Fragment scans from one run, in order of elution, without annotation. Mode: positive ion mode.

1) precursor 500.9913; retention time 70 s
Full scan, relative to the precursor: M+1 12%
strong (>30%): 104.992 186.995 268.998
medium (5-30%): 90.977 114.893 172.980 254.982
weak (<5%): 80.948 96.921 98.919 112.895 128.953 214.006 361.002

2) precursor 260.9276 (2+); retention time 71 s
strong (>30%): 96.922
weak (<5%): 120.966

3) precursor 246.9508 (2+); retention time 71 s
strong (>30%): 82.945 104.992
weak (<5%): 80.948 96.922 164.920 164.948 186.995

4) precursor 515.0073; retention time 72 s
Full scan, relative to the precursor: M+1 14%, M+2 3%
strong (>30%): 104.992 186.995 268.998
weak (<5%): 128.953

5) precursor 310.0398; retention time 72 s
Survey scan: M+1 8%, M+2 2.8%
strong (>30%): 168.963 228.037
medium (5-30%): 76.021 86.096 164.028 169.986
weak (<5%): 84.044 130.050 144.928 146.018 181.055 190.945 250.966 310.041

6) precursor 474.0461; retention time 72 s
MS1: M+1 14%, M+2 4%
strong (>30%): 168.963 228.037 310.039
medium (5-30%): 169.986 250.966
weak (<5%): 86.096 104.992 128.953 144.927 190.946 251.989

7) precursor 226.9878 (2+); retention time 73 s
strong (>30%): 62.982
medium (5-30%): 104.992 144.985
weak (<5%): 116.992 119.008 131.008 135.003 143.008 168.963 209.040

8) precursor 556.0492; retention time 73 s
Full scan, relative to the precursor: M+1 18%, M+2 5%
strong (>30%): 168.963 228.037 310.040
medium (5-30%): 144.927 169.986 250.966
weak (<5%): 86.096 104.992 128.953 144.983 186.994 190.945 358.953 522.938

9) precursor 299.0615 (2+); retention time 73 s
strong (>30%): 135.003 301.059
medium (5-30%): 285.028
weak (<5%): 62.982 104.992 116.992 134.018 268.995 283.048 299.061

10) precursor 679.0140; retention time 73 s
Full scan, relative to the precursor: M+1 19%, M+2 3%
strong (>30%): 104.992 186.995 268.998
medium (5-30%): 128.953
weak (<5%): 91.992 292.961 310.041 340.051 351.001 372.020 374.035 406.004 433.004 574.665

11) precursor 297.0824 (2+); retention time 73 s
strong (>30%): 299.061
medium (5-30%): 281.050 283.030
weak (<5%): 73.047 91.057 225.042 265.018 266.999

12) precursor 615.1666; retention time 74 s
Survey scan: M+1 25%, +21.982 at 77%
strong (>30%): 231.043 357.080
medium (5-30%): 128.953 130.050 132.056 177.033 179.039 199.071 213.026 235.020 237.027 265.030 288.065 290.070

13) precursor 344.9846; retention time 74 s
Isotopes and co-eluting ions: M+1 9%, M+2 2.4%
strong (>30%): 104.992
medium (5-30%): 262.981
weak (<5%): 168.964 180.893 180.978 191.040 198.990 214.006 228.037 238.273

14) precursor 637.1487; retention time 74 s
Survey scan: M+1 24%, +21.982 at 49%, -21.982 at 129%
strong (>30%): 128.953 144.927 235.009 362.043 364.049 379.061 508.104
medium (5-30%): 191.041 221.053 233.001 278.073 281.065 296.086 637.144

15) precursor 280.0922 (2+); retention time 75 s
strong (>30%): 104.107 221.018
medium (5-30%): 86.096 280.091
weak (<5%): 222.028

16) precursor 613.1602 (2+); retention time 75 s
strong (>30%): 177.033 231.043 235.020 355.073
medium (5-30%): 130.050 131.045 186.996 199.071 202.969 209.004 211.020 226.988 288.065 409.082

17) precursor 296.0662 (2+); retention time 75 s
strong (>30%): 104.107 214.006 236.992
medium (5-30%): 86.096 168.963 228.037 296.065
weak (<5%): 52.935 102.054 174.981 183.982 203.843 272.520 318.573

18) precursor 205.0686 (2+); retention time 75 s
strong (>30%): 205.068
weak (<5%): 57.070 62.238 62.982 85.028 86.032 122.964 130.122 146.060 149.023 164.920 174.528 188.070

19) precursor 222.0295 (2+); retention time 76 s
strong (>30%): 86.096 162.955 222.029
medium (5-30%): 164.930
weak (<5%): 71.073 75.389 83.367 91.054 103.077 120.039 131.192 148.935 206.922 240.097

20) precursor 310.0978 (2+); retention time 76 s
strong (>30%): 168.963 228.037
medium (5-30%): 76.021 84.044 130.050 164.028 181.055 233.059
weak (<5%): 86.096 117.020 142.032 146.018 190.945 250.966

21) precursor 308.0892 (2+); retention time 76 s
strong (>30%): 76.021 84.044 130.050 162.022 179.050
medium (5-30%): 76.039 78.046 116.016 142.032 144.011 177.032 231.043 233.059 235.019

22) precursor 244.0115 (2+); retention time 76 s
strong (>30%): 184.937
medium (5-30%): 86.096 140.911 244.010
weak (<5%): 50.786 63.700 75.668 83.587 84.081 91.997 126.089 138.596 140.312 172.654

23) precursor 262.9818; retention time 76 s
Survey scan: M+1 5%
strong (>30%): 104.992
medium (5-30%): 98.919
weak (<5%): 61.022 134.846 194.812 198.988

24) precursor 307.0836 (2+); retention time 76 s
strong (>30%): 84.044 130.050
medium (5-30%): 76.021 76.039 131.045 140.016 177.033 179.048 199.071 231.043 235.019 243.043
weak (<5%): 162.022 233.059

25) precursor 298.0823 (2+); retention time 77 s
strong (>30%): 300.062
medium (5-30%): 136.062 176.065 282.051 284.030
weak (<5%): 61.011 62.982 73.047 91.057 104.107 134.019 226.042 266.020 267.998

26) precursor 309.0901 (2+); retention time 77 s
strong (>30%): 84.044 130.050
medium (5-30%): 76.021 78.046 85.047 132.056 140.016 144.927 163.025 164.028 179.038 181.055 231.043 237.029

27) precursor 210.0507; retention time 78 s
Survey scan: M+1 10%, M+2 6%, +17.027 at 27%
strong (>30%): 210.050
weak (<5%): 106.086 117.987 146.019

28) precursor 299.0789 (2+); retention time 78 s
strong (>30%): 301.059
medium (5-30%): 136.061 137.065 283.048 285.027
weak (<5%): 61.011 73.047 84.044 91.058 135.003 145.032 227.041 267.018 268.996

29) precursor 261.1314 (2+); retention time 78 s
strong (>30%): 261.130
medium (5-30%): 96.922
weak (<5%): 51.255 52.694 53.821 65.351 95.460 193.368 217.261 226.641 245.578

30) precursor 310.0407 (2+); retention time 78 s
strong (>30%): 76.021 164.029 168.963 181.055 228.037
medium (5-30%): 84.044 117.020 130.050 142.032 146.018 233.059
weak (<5%): 86.096 170.027 247.066

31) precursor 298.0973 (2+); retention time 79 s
strong (>30%): 136.062 300.062
medium (5-30%): 61.011 282.051 284.030 298.096
weak (<5%): 73.047 75.026 91.057 97.028 145.032 163.042 226.043 267.999

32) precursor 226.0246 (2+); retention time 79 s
strong (>30%): 226.023 228.040
medium (5-30%): 56.566 58.865 60.098 66.741 91.054 98.961 100.170 102.398 116.908 134.027 197.388 230.020

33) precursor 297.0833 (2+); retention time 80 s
strong (>30%): 299.061
medium (5-30%): 281.050 283.030
weak (<5%): 73.047 91.057 225.043 265.019 266.998

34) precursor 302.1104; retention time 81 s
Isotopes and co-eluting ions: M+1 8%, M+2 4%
strong (>30%): 140.075
medium (5-30%): 61.011 97.028 145.032 184.937 302.109
weak (<5%): 75.026 102.988 130.986 138.068 139.072 168.963 228.037 244.010

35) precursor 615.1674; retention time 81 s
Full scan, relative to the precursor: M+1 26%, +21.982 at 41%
strong (>30%): 231.043 357.080
medium (5-30%): 130.050 177.032 179.039 181.058 199.071 209.003 235.019 237.027 265.031 409.079 574.800 590.392

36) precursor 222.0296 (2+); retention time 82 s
strong (>30%): 86.096 162.955 222.029
medium (5-30%): 164.930
weak (<5%): 53.716 75.831 76.750 90.943 95.701 111.736 120.582 120.821 155.820 198.968

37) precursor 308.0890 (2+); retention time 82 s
strong (>30%): 76.021 84.044 130.050 162.022 179.049
medium (5-30%): 76.039 116.016 142.032 144.011 177.033 181.055 231.043 233.059 308.091

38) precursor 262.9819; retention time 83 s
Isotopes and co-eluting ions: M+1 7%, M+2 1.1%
strong (>30%): 104.992
weak (<5%): 64.977 68.095 91.998 98.919 120.856

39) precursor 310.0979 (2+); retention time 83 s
strong (>30%): 76.021 164.028 168.963 228.037
medium (5-30%): 84.044 117.020 130.050 142.032 146.017 181.055 233.059
weak (<5%): 86.096 104.992 247.065

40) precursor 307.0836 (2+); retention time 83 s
strong (>30%): 84.044 130.050
medium (5-30%): 76.021 76.039 102.055 131.045 140.017 162.022 177.032 179.049 231.043 235.020 243.043 257.075

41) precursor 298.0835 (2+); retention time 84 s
strong (>30%): 136.062 300.062
medium (5-30%): 282.050 284.031
weak (<5%): 61.011 73.047 86.096 91.057 97.028 145.032 214.940 226.043 266.019 268.000

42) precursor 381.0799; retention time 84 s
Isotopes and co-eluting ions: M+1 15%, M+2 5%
strong (>30%): 64.977 141.089 365.045 381.079

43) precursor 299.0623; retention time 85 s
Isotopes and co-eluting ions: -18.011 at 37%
strong (>30%): 137.065 283.049 285.027 299.062
medium (5-30%): 91.057 135.003 136.061 227.041 253.195 267.017 268.996 284.029
weak (<5%): 83.918 149.160

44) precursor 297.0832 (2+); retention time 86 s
strong (>30%): 299.061
medium (5-30%): 281.050 283.030
weak (<5%): 73.047 91.057 225.043 265.019 266.998

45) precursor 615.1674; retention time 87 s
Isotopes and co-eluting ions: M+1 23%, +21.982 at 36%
strong (>30%): 177.033 231.043 357.080
medium (5-30%): 53.920 77.052 86.020 130.050 179.039 199.072 202.877 228.738 235.020 348.723 547.181

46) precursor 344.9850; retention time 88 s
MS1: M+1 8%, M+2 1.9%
strong (>30%): 104.992
medium (5-30%): 262.981
weak (<5%): 64.977 108.981 117.132 128.953 180.955 198.987

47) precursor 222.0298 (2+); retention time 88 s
strong (>30%): 86.096 162.956 222.029
medium (5-30%): 53.449 64.560 65.179 70.499 79.662 111.740 121.090 198.969 200.401 240.095 244.694

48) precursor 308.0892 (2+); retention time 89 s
strong (>30%): 76.021 84.044 130.050 162.022 179.049 231.043
medium (5-30%): 76.039 116.016 144.011 177.032 233.059 291.063 308.089 357.077

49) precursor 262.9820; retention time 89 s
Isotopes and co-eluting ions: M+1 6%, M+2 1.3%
strong (>30%): 104.992
weak (<5%): 53.711 58.048 62.196 66.945 68.670 77.499 79.562 87.609 125.585

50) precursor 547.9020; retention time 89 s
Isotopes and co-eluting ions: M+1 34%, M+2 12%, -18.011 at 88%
strong (>30%): 67.957 72.673 82.450 102.997 224.345 236.375

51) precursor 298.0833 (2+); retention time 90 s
strong (>30%): 300.062
medium (5-30%): 282.051 284.030
weak (<5%): 73.047 86.096 91.057 136.061 214.940 226.043 238.940 256.950 266.019 267.999 283.029

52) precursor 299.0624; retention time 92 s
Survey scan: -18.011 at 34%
strong (>30%): 283.049 285.027 299.062
medium (5-30%): 73.047 91.057 94.105 227.040 267.016 268.997
weak (<5%): 54.911 63.093 65.990 80.948 140.910

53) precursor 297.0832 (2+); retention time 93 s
strong (>30%): 299.061
medium (5-30%): 281.050 283.030
weak (<5%): 73.047 91.057 225.042 265.018 266.998

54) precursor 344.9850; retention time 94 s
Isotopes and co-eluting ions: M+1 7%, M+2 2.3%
strong (>30%): 104.992 262.981
medium (5-30%): 180.956
weak (<5%): 91.060 93.084 116.116

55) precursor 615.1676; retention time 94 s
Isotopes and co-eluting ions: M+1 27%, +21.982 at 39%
strong (>30%): 177.033 231.042 357.079
medium (5-30%): 74.998 121.148 199.072 235.018 262.951 312.289 356.401 411.090

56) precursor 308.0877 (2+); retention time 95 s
strong (>30%): 76.021 84.044 130.050 162.022 179.050
medium (5-30%): 76.039 144.011 177.032 231.043 233.059 235.020 308.090 310.097 357.078

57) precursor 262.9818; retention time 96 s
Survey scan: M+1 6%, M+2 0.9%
strong (>30%): 104.992
weak (<5%): 114.949 120.912 180.979 212.206 219.132

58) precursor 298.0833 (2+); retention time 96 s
strong (>30%): 300.061
medium (5-30%): 282.050 284.030
weak (<5%): 73.047 86.096 91.057 214.940 226.043 256.950 266.019 267.999 283.030

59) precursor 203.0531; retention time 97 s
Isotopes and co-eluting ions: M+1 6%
strong (>30%): 203.052
medium (5-30%): 101.008 119.019 161.066
weak (<5%): 70.065 137.029 161.029 161.047

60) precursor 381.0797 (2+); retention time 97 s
strong (>30%): 64.978 82.222 98.997 144.494 176.085

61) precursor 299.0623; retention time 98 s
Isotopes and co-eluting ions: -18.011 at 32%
strong (>30%): 283.048 285.027 299.062
medium (5-30%): 73.047 74.080 91.057 135.003 221.931 227.040 267.017 268.996 281.048
weak (<5%): 75.043 214.973

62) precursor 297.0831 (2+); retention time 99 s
strong (>30%): 299.061
medium (5-30%): 281.050 283.030
weak (<5%): 73.047 91.057 225.042 265.018 266.998

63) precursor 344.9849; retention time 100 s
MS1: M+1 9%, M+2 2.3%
strong (>30%): 104.992
medium (5-30%): 262.981
weak (<5%): 115.873 116.912 180.955

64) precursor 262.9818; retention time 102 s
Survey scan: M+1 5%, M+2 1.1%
strong (>30%): 104.992
weak (<5%): 57.957 63.968 106.097 210.927 236.878

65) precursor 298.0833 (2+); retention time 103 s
strong (>30%): 300.062
medium (5-30%): 282.050 284.030
weak (<5%): 73.047 91.057 226.043 267.998 283.030

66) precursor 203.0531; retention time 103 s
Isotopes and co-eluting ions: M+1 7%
strong (>30%): 203.052
medium (5-30%): 119.019 137.029 161.066
weak (<5%): 70.065 101.008 161.029 179.076

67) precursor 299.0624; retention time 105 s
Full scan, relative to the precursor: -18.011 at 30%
strong (>30%): 283.049 285.028 299.062
medium (5-30%): 73.047 91.057 227.042 267.013 268.996 281.051
weak (<5%): 50.040 59.900 70.962 130.894

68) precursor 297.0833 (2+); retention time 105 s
strong (>30%): 299.061
medium (5-30%): 281.050 283.030
weak (<5%): 73.047 91.057 225.042 265.019 266.998

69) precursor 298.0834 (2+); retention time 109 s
strong (>30%): 300.061
medium (5-30%): 282.051 284.030
weak (<5%): 73.047 91.057 214.940 225.042 226.042 266.020 267.998 283.030

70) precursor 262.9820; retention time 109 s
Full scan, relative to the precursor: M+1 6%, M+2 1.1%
strong (>30%): 104.992
weak (<5%): 58.376 61.631 66.526 87.160 106.611 107.424 118.392 121.366 126.445 128.954 136.804 152.971 158.781

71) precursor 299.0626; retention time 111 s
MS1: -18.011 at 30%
strong (>30%): 283.048 285.027 299.062
medium (5-30%): 73.047 91.057 93.054 227.038 267.019 268.997
weak (<5%): 75.044

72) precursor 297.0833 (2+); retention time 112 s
strong (>30%): 299.061
medium (5-30%): 281.050 283.030
weak (<5%): 73.047 91.057 225.042 265.019 266.998

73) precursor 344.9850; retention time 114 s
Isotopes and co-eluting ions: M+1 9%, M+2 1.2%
strong (>30%): 104.992
medium (5-30%): 180.956 262.981
weak (<5%): 62.981 85.071 88.941 121.990 180.978 266.846

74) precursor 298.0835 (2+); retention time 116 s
strong (>30%): 300.062
medium (5-30%): 282.051 284.030
weak (<5%): 73.047 91.057 226.043 266.019 267.998

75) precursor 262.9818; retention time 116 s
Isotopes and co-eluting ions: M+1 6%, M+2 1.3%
strong (>30%): 104.992
weak (<5%): 128.954 155.974 180.885 217.949

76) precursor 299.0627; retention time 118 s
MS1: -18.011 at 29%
strong (>30%): 283.048 285.027 299.061
medium (5-30%): 73.047 91.057 227.041 267.019 268.995
weak (<5%): 81.013 93.054 114.952 174.830

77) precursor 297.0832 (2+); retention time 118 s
strong (>30%): 299.061
medium (5-30%): 281.050 283.030
weak (<5%): 73.047 91.057 225.042 265.019 266.998

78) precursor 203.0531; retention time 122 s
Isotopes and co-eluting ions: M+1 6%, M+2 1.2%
strong (>30%): 203.052
medium (5-30%): 119.019
weak (<5%): 59.021 101.008 103.003 128.954 137.029 161.065 161.094

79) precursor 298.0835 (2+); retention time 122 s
strong (>30%): 300.062
medium (5-30%): 282.051 284.030
weak (<5%): 73.047 91.057 226.042 266.020 267.998 283.030

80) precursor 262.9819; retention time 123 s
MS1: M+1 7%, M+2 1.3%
strong (>30%): 104.992
weak (<5%): 75.018 89.016 106.012 180.979

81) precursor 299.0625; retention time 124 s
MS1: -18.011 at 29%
strong (>30%): 283.049 285.027 299.061
medium (5-30%): 73.047 82.945 91.057 227.040 234.958 256.781 267.019 268.996 280.160 296.071
weak (<5%): 55.943

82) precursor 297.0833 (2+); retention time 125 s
strong (>30%): 299.061
medium (5-30%): 281.050 283.030
weak (<5%): 73.047 91.057 225.043 265.018 266.998

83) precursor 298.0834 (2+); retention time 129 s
strong (>30%): 300.062
medium (5-30%): 282.050 284.031
weak (<5%): 73.047 91.057 226.043 267.999 283.029

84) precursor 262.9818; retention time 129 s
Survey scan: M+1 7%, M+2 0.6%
strong (>30%): 104.992
weak (<5%): 55.391 75.367 114.550 204.938

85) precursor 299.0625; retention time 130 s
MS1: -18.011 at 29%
strong (>30%): 283.049 285.027 299.061
medium (5-30%): 73.047 91.057 227.039 227.895 242.850 267.019 268.996
weak (<5%): 57.039 57.070 89.898 100.090

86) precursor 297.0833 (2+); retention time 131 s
strong (>30%): 299.061
medium (5-30%): 281.050 283.030
weak (<5%): 73.047 91.057 225.042 265.018 266.998

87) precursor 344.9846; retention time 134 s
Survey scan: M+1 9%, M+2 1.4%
strong (>30%): 104.992 262.981
medium (5-30%): 180.955
weak (<5%): 77.053 79.010 121.065 215.843

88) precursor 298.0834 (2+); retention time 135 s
strong (>30%): 300.061
medium (5-30%): 282.051 284.030
weak (<5%): 73.047 91.057 226.043 267.998 283.030

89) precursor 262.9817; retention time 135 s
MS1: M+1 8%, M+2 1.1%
strong (>30%): 104.992
weak (<5%): 61.964 62.982 128.954 162.173 204.938

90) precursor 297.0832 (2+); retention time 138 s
strong (>30%): 299.061
medium (5-30%): 281.050 283.030
weak (<5%): 73.047 91.057 225.043 265.019 266.998

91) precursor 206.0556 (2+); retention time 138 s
strong (>30%): 146.981 206.055
medium (5-30%): 60.056 86.096
weak (<5%): 116.053 129.222 150.026 164.992

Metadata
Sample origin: Homo sapiens
Acquired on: Thermo Q Exactive Orbitrap
Genotype: wild type
Strain: A549
Time: 24 hours
Method: reversed phase C18, positive mode
Treatment: 13C3 serine tracer
Material: lung cancer cells
Project: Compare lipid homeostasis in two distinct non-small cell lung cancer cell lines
